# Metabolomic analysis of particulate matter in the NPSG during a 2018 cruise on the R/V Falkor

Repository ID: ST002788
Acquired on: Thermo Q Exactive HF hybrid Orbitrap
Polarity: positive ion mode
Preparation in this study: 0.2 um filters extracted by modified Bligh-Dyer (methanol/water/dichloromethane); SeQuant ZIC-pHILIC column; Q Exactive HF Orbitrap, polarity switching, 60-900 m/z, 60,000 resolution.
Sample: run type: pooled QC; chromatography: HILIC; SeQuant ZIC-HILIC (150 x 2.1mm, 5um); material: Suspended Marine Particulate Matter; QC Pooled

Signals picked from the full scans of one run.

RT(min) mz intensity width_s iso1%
12.16 91.543 3.1e4 10 -
12.18 294.191 3.3e4 6 -
12.18 292.139 3.0e4 9 -
12.18 290.269 2.9e4 14 -
12.18 244.191 2.9e4 13 -
12.18 247.167 2.9e4 5 -
12.18 329.964 2.8e4 5 -
12.18 186.055 2.8e4 9 -
12.18 179.143 2.8e4 17 -
12.18 154.123 2.7e4 5 -
12.18 648.885 2.7e4 9 -
12.18 108.056 2.6e4 16 -
12.19 227.082 7.0e4 8 -
12.19 267.062 3.1e4 7 -
12.21 223.987 6.0e4 176 -
12.21 269.175 2.8e4 13 -
12.21 100.040 2.6e4 22 -
12.22 302.160 3.4e4 12 -
12.22 408.223 3.0e4 16 -
12.24 60.058 4.2e4 12 -
12.24 73.077 3.1e4 35 -
12.24 117.103 3.1e4 22 -
12.24 138.066 2.6e4 7 -
12.25 150.121 3.4e4 5 -
12.25 231.123 2.7e4 7 -
12.27 415.982 2.6e4 16 -
12.28 397.972 6.3e4 209 -
12.28 115.557 4.0e4 50 -
12.28 223.057 3.1e4 12 -
12.30 88.051 3.1e4 24 -
12.30 273.133 2.8e4 5 -
12.31 173.031 6.5e4 11 -
12.31 187.144 4.7e4 37 -
12.31 249.185 3.8e4 32 -
12.31 112.087 3.3e4 24 -
12.31 370.963 3.3e4 27 -
12.31 114.103 3.3e4 10 -
12.31 302.160 3.1e4 16 -
12.31 143.107 3.0e4 45 -
12.31 136.076 2.8e4 33 -
12.31 129.066 2.8e4 8 -
12.31 214.972 2.6e4 15 -
12.33 96.958 3.8e4 113 -
12.33 108.081 3.2e4 50 -
12.33 341.196 3.2e4 10 -
12.33 227.277 3.1e4 32 -
12.33 65.012 2.8e4 7 -
12.33 153.074 2.6e4 44 -
12.34 60.058 5.2e4 5 -
12.34 306.155 3.4e4 39 -
12.34 100.087 2.8e4 20 -
12.34 243.207 2.6e4 12 -
12.34 240.986 2.6e4 5 -
12.36 99.041 3.4e4 103 -
12.36 108.056 3.3e4 5 -
12.36 346.223 2.9e4 14 -
12.36 220.118 2.7e4 12 -
12.36 177.091 2.6e4 7 -
12.39 114.956 5.4e4 181 -
12.39 244.191 3.3e4 8 -
12.40 172.133 3.1e4 24 -
12.40 88.040 2.8e4 5 -
12.42 60.058 4.3e4 8 -
12.42 241.107 2.7e4 22 -
12.43 136.112 4.2e4 57 -
12.43 140.997 3.0e4 41 -
12.43 105.045 3.0e4 9 -
12.43 290.269 2.8e4 33 -
12.45 232.119 2.9e4 9 -
12.45 228.232 2.9e4 16 -
12.45 370.963 2.8e4 9 -
12.45 199.133 2.8e4 21 -
12.45 496.918 2.6e4 16 -
12.47 100.113 7.3e4 122 -
12.47 354.978 2.9e4 10 -
12.47 85.065 2.7e4 9 -
12.47 105.066 2.7e4 10 -
12.48 138.066 3.5e4 13 -
12.48 163.098 3.3e4 12 -
12.48 302.196 2.8e4 5 -
12.48 246.134 2.6e4 5 -
12.50 329.965 3.4e4 82 -
12.50 179.143 2.7e4 17 -
12.51 60.058 4.5e4 14 -
12.51 183.036 4.0e4 29 -
12.51 96.056 3.5e4 8 -
12.53 112.062 3.7e4 20 -
12.54 129.066 3.0e4 16 -
12.54 123.394 2.9e4 19 -
12.54 150.121 2.7e4 7 -
12.54 148.087 2.6e4 5 -
12.54 172.097 2.6e4 27 -
12.56 186.160 3.8e4 78 -
12.56 152.107 3.4e4 59 -
12.57 542.941 4.1e4 104 -
12.57 91.543 3.8e4 37 -
12.57 523.896 3.1e4 22 -
12.59 239.985 9.8e4 208 -
12.59 241.107 3.5e4 17 -
12.59 220.118 3.3e4 5 -
12.59 280.999 2.9e4 8 -
12.59 127.112 2.8e4 27 -
12.59 137.060 2.7e4 16 -
12.62 278.212 3.5e4 71 -
12.62 503.913 3.5e4 55 -
12.62 244.191 3.3e4 12 -
12.62 649.883 2.8e4 11 -
12.63 63.058 3.8e4 86 -
12.63 332.207 3.8e4 22 -
12.63 341.196 2.9e4 14 -
12.63 72.045 2.9e4 16 -
12.63 210.113 2.8e4 8 -
12.63 117.103 2.6e4 24 -
12.65 120.973 4.3e4 148 -
12.65 502.916 3.7e4 99 -
12.65 290.196 2.8e4 5 -
12.66 132.966 3.4e4 60 -
12.66 100.087 3.1e4 9 -
12.66 251.128 2.7e4 14 -
12.68 126.078 3.0e4 64 -
12.68 88.051 2.9e4 66 -
12.69 237.987 2.2e5 208 -
12.69 318.112 3.2e4 75 -
12.69 415.982 3.2e4 7 -
12.69 112.087 3.2e4 13 -
12.69 119.036 3.1e4 29 -
12.69 232.119 3.0e4 18 -
12.69 209.154 3.0e4 29 -
12.69 227.276 3.0e4 13 -
12.69 266.160 2.7e4 23 -
12.69 394.007 2.7e4 16 -
12.71 352.197 3.5e4 80 -
12.71 227.212 2.6e4 13 -
12.72 246.134 2.6e4 12 -
12.75 233.981 5.1e4 77 -
12.75 172.097 3.0e4 35 -
12.75 108.056 2.9e4 39 -
12.75 100.040 2.6e4 5 -
12.79 273.133 3.3e4 17 -
12.79 496.918 3.1e4 5 -
12.79 113.097 2.8e4 34 -
12.80 151.148 3.7e4 43 -
12.80 218.003 3.3e4 6 -
12.80 135.067 2.8e4 6 -
12.80 104.908 2.6e4 39 -
12.82 153.077 3.2e4 72 -
12.82 138.066 2.9e4 16 -
12.82 229.107 2.7e4 11 -
12.82 74.072 2.6e4 33 -
12.83 236.953 3.8e4 105 -
12.83 163.098 3.0e4 64 -
12.83 167.093 2.8e4 27 -
12.83 138.103 2.7e4 16 -
12.83 223.021 2.7e4 14 -
12.86 149.060 3.5e4 73 -
12.86 177.091 2.9e4 26 -
12.86 101.108 2.7e4 16 -
12.86 150.121 2.6e4 49 -
12.88 413.987 6.2e4 127 -
12.89 127.098 4.9e4 172 -
12.89 313.044 4.0e4 81 -
12.89 122.689 3.5e4 10 -
12.89 243.207 3.1e4 12 -
12.89 647.884 3.1e4 32 -
12.89 163.112 2.9e4 33 -
12.89 183.138 2.8e4 10 -
12.89 121.065 2.7e4 8 -
12.91 73.077 4.9e4 49 -
12.91 102.067 3.8e4 12 -
12.91 256.264 3.5e4 38 -
12.91 98.069 2.7e4 19 -
12.92 399.971 2.9e4 6 -
12.94 221.024 7.5e4 208 -
12.94 232.984 4.3e4 171 -
12.94 115.095 2.8e4 6 -
12.95 238.988 1.0e5 209 -
12.95 302.160 3.2e4 31 -
12.95 228.232 2.8e4 30 -
12.95 496.918 2.6e4 6 -
12.97 231.983 1.4e5 210 -
12.97 328.978 2.8e4 79 -
12.98 396.037 3.2e4 30 -
12.98 364.197 2.9e4 6 -
13.01 112.087 3.7e4 55 -
13.03 177.128 3.6e4 93 -
13.03 117.103 2.6e4 14 -
13.04 303.959 2.7e4 19 -
13.06 118.035 1.9e5 216 -
13.06 244.191 3.3e4 49 -
13.06 251.128 3.2e4 7 -
13.06 240.986 3.1e4 26 -
13.06 173.117 2.8e4 10 -
13.08 195.975 4.6e4 125 -
13.08 165.128 2.7e4 11 -
13.09 91.543 2.9e4 6 -
13.09 148.087 2.7e4 9 -
13.14 290.197 2.6e4 13 -
13.15 302.196 2.8e4 29 -
13.15 143.107 2.7e4 12 -
13.15 364.197 2.6e4 14 -
13.15 153.128 2.6e4 14 -
13.15 198.149 2.6e4 16 -
13.17 284.988 4.6e4 59 -
13.17 85.065 2.6e4 28 -
13.17 227.277 2.6e4 15 -
13.17 137.071 2.6e4 10 -
13.18 183.034 3.6e4 65 -
13.18 98.097 3.0e4 5 -
13.18 184.057 2.6e4 13 -
13.20 60.058 5.1e4 12 -
13.20 523.896 3.1e4 17 -
13.20 74.072 3.1e4 30 -
13.23 118.123 5.0e4 229 -
13.23 98.995 4.7e4 183 -
13.23 88.040 3.2e4 16 -
13.24 140.082 4.5e4 37 -
13.24 429.016 3.6e4 50 -
13.24 340.349 3.6e4 15 -
13.24 647.884 3.1e4 18 -
13.24 163.112 3.0e4 14 -
13.24 350.181 2.8e4 8 -
13.24 151.098 2.8e4 23 -
13.24 232.119 2.7e4 13 -
13.24 135.067 2.6e4 27 -
13.24 136.076 2.6e4 21 -
13.27 373.094 3.5e4 6 -
13.27 209.154 2.9e4 12 -
13.27 316.000 2.6e4 6 -
13.29 60.058 4.5e4 9 -
13.29 456.960 2.7e4 9 -
13.29 366.212 2.6e4 16 -
13.30 139.087 3.4e4 61 -
13.32 98.072 1.2e5 643 -
13.32 368.098 4.0e4 100 -
13.32 108.081 3.0e4 16 -
13.32 279.160 2.9e4 14 -
13.32 153.102 2.8e4 16 -
13.32 227.278 2.7e4 16 -
13.32 247.167 2.6e4 15 -
13.33 183.138 3.5e4 23 -
13.33 523.896 2.8e4 22 -
13.33 93.022 2.7e4 6 -
13.35 142.048 3.6e4 42 -
13.37 542.941 3.5e4 54 -
13.37 179.143 2.8e4 26 -
13.37 231.123 2.7e4 17 -
13.38 354.978 3.2e4 8 -
13.38 143.070 3.1e4 10 -
13.38 273.133 2.6e4 16 -
13.38 173.081 2.6e4 6 -
13.38 112.084 2.6e4 10 -
13.40 408.223 3.0e4 32 -
13.40 101.108 3.0e4 44 -
13.40 199.181 2.8e4 30 -
13.40 499.952 2.6e4 43 -
13.41 115.557 3.6e4 19 -
13.43 398.968 3.5e4 28 -
13.43 320.171 3.0e4 40 -
13.44 96.081 3.8e4 115 -
13.46 115.095 2.8e4 6 -
13.46 364.197 2.6e4 9 -
13.47 356.280 3.1e4 13 -
13.49 272.970 4.7e4 197 -
13.50 120.033 3.5e4 102 -
13.50 222.149 3.1e4 17 -
13.50 119.036 2.9e4 17 -
13.50 166.083 2.9e4 13 -
13.50 302.160 2.7e4 17 -
13.50 290.196 2.6e4 16 -
13.52 369.051 6.5e4 18 -
13.52 60.058 4.5e4 6 -
13.52 172.133 3.2e4 76 -
13.52 98.097 2.8e4 9 -
13.53 228.123 3.3e4 50 -
13.53 232.119 3.2e4 7 -
13.53 151.098 2.7e4 16 -
13.53 127.112 2.6e4 14 -
13.55 101.985 5.3e4 213 -
13.55 170.089 3.6e4 250 -
13.56 135.067 2.8e4 9 -
13.56 104.908 2.6e4 31 -
13.58 140.021 9.4e4 213 -
13.58 258.134 2.9e4 22 -
13.58 439.995 2.8e4 16 -
13.59 500.949 4.2e4 148 -
13.61 140.997 4.4e4 48 -
13.61 253.965 3.9e4 134 -
13.61 60.058 3.8e4 8 -
13.61 153.077 3.1e4 25 -
13.61 647.884 2.6e4 5 -
13.63 151.148 3.0e4 43 -
13.63 173.117 2.7e4 8 -
13.64 125.020 8.5e4 148 -
13.64 219.990 4.0e4 91 -
13.64 172.097 3.3e4 27 -
13.64 290.269 2.9e4 41 -
13.64 115.095 2.8e4 6 -
13.64 147.117 2.5e4 6 -
13.66 136.087 3.3e4 12 -
13.66 396.037 3.2e4 21 -
13.66 132.966 2.7e4 4 -
13.66 302.196 2.6e4 6 -
13.67 143.030 1.2e5 130 -
13.67 90.526 3.4e4 16 -
13.67 136.076 2.7e4 20 -
13.72 348.968 1.7e5 13 -
13.72 233.915 1.7e5 628 -
13.72 101.071 8.2e4 231 -
13.72 304.978 7.2e4 57 -
13.72 349.969 6.8e4 12 -
13.72 350.965 6.5e4 5 -
13.72 163.112 4.2e4 5 -
13.72 301.165 3.6e4 36 -
13.72 119.069 3.3e4 16 -
13.73 243.978 4.8e4 7 -
13.73 327.993 4.6e4 7 -
13.73 167.093 2.7e4 16 -
13.75 283.283 8.2e4 53 -
13.75 206.991 5.1e4 38 -
13.75 220.971 4.7e4 40 -
13.76 205.001 9.1e4 37 -
13.76 365.958 4.8e4 6 -
13.76 267.159 4.7e4 62 -
13.76 223.012 4.6e4 29 -
13.76 241.107 3.5e4 25 -
13.76 84.045 3.0e4 20 -
13.76 178.123 2.9e4 9 -
13.78 163.968 4.3e4 32 -
13.78 227.278 3.8e4 14 -
13.78 162.972 3.6e4 17 -
13.79 472.879 7.8e4 25 -
13.79 264.014 6.5e4 35 -
13.79 321.984 3.7e4 11 -
13.79 210.113 3.2e4 8 -
13.81 468.922 2.2e5 19 -
13.81 236.985 2.2e5 34 -
13.81 495.870 2.1e5 26 -
13.81 711.892 1.9e5 14 -
13.81 135.032 1.3e5 16 -
13.81 367.971 1.1e5 18 -
13.81 394.955 1.1e5 19 -
13.81 177.948 9.0e4 39 -
13.81 294.938 8.6e4 25 -
13.81 461.928 7.7e4 27 -
13.81 345.989 6.5e4 17 -
13.81 256.264 5.4e4 57 -
13.81 283.154 5.1e4 10 -
13.81 711.992 4.5e4 11 -
13.81 570.834 4.4e4 25 -
13.81 587.861 4.4e4 14 -
13.81 102.128 4.0e4 136 -
13.81 626.890 3.9e4 13 -
13.81 404.987 3.7e4 5 -
13.81 644.459 3.4e4 7 -
13.81 228.232 3.0e4 9 -
13.82 422.898 2.1e5 34 -
13.82 765.495 1.6e5 8 78
13.82 584.913 1.3e5 16 -
13.82 568.836 9.7e4 21 -
13.82 880.488 8.6e4 12 -
13.82 683.830 7.9e4 14 -
13.82 364.014 7.8e4 17 -
13.82 597.959 7.5e4 17 -
13.82 235.950 7.4e4 24 -
13.82 598.893 7.1e4 13 -
13.82 374.932 5.7e4 20 -
13.82 381.971 5.1e4 9 -
13.82 596.997 4.7e4 6 -
13.82 198.040 4.5e4 49 -
13.82 269.926 4.5e4 23 -
13.82 685.828 4.4e4 18 -
13.82 142.123 4.3e4 63 -
13.82 205.994 4.0e4 19 -
13.82 536.505 3.9e4 5 -
13.82 690.971 3.5e4 11 -
13.82 610.864 3.4e4 11 -
13.84 94.547 2.3e5 177 -
13.84 575.977 1.9e5 12 -
13.84 699.908 1.6e5 15 -
13.84 511.896 1.6e5 26 33
13.84 650.501 1.5e5 9 63
13.84 460.983 1.4e5 9 -
13.84 232.991 1.4e5 16 -
13.84 249.020 1.2e5 13 -
13.84 134.025 1.1e5 19 -
13.84 395.950 1.1e5 20 -
13.84 250.026 1.1e5 17 -
13.84 483.899 1.0e5 14 -
13.84 700.861 9.7e4 23 44
13.84 280.958 9.2e4 19 -
13.84 678.887 8.2e4 14 -
13.84 881.488 8.1e4 11 -
13.84 611.860 6.5e4 22 -
13.84 310.953 6.4e4 20 -
13.84 826.886 6.3e4 10 -
13.84 235.938 5.5e4 19 -
13.84 178.997 4.9e4 27 -
13.84 149.096 4.8e4 79 -
13.84 817.948 4.3e4 5 -
13.84 512.844 4.2e4 8 -
